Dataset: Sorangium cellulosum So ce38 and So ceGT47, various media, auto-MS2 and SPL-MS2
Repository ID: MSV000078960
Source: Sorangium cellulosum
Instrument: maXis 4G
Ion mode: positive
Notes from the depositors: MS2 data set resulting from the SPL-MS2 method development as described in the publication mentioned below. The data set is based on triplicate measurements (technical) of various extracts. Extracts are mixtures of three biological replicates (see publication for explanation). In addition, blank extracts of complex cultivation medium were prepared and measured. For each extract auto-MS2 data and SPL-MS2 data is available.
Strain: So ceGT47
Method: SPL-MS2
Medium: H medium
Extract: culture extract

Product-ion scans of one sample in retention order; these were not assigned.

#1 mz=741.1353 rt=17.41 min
M/Z	602.544	601.535	600.533	583.525	582.521	564.514	383.304	382.300	381.297	376.319	285.255
Int.	26	51	103	23	48	20	41	267	1000	33	36

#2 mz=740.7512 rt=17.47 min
M/Z	686.544	661.527	660.528	650.509	649.546	638.549	636.532	602.547	601.535	600.532	586.556	583.524	582.521	564.511	382.300	381.296	376.318	358.308	302.283	285.255	280.266	207.211
Int.	63	63	181	55	63	52	53	155	302	508	54	183	234	83	241	1000	124	57	125	137	94	67

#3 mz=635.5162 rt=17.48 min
M/Z	619.537	594.494	593.487	591.474	496.479	495.475	401.336	384.329	383.326	383.254	370.311	369.310	367.302	366.300	365.315	351.300	347.305	285.281	269.284	268.262	255.268	251.234
Int.	201	97	163	92	99	308	157	186	819	100	111	382	172	422	1000	165	105	149	211	83	139	100

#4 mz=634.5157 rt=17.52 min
M/Z	634.518	619.536	600.528	593.489	591.474	496.477	495.475	401.336	384.323	383.326	383.251	369.310	366.300	365.315	351.301	347.304	285.278	270.286	269.283	255.268	233.227	211.240
Int.	102	202	84	195	110	122	348	319	128	1000	81	281	289	858	146	177	122	87	228	177	77	73

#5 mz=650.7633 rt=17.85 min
M/Z	636.519	634.510	631.600	511.497	510.495	509.491	495.466	426.303	398.346	383.325	383.256	381.312	363.299	351.298	268.265
Int.	54	54	47	57	309	1000	65	39	41	61	45	57	59	45	78

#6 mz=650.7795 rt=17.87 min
M/Z	511.499	510.494	509.491	495.479	397.339	383.325	383.256	381.310	366.294	364.285	269.286	268.264
Int.	93	342	1000	38	38	86	39	58	45	41	41	93

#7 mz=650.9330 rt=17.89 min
M/Z	511.499	510.494	509.492	495.474	397.342	383.328	383.254	381.311	379.331	369.312	366.298	365.311	363.297	351.302	283.261	268.264	267.269
Int.	98	305	1000	41	42	85	60	60	89	50	37	39	62	46	57	72	35

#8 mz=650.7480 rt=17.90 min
M/Z	633.555	511.498	510.493	509.490	495.475	383.327	383.255	380.315	365.314	363.299	268.262
Int.	43	70	285	1000	55	48	37	44	84	61	54

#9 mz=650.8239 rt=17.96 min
M/Z	636.520	511.497	510.495	509.491	495.476	409.339	397.340	391.334	383.327	381.308	363.296	268.261	225.222
Int.	99	103	389	1000	53	90	87	76	67	68	87	80	60

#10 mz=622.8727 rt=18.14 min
M/Z	581.482	580.476	579.473	481.495	383.254	370.241	369.239	365.246	286.280	285.278	272.265	271.263	270.286	269.283	256.271	255.268	241.251	227.239	211.240	197.226	180.041	155.013
Int.	130	333	758	137	146	74	262	140	50	245	99	479	196	734	165	1000	80	55	52	46	50	61

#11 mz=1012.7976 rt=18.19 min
M/Z	624.521	623.517	622.515	581.482	580.476	579.474	481.497	383.259	369.240	365.242	285.277	272.267	271.262	269.284	256.271	255.269
Int.	105	395	1000	69	351	751	42	37	86	42	107	40	78	234	71	285

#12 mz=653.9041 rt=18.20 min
M/Z	636.566	636.528	635.569	623.518	622.518	510.493	509.492	402.341	401.338	386.345	385.342	384.329	383.326	367.303	366.317	366.300	365.315	348.308	347.303	283.263	268.258	251.238
Int.	65	47	74	68	248	171	115	74	267	45	166	226	1000	77	249	323	809	38	101	41	42	46
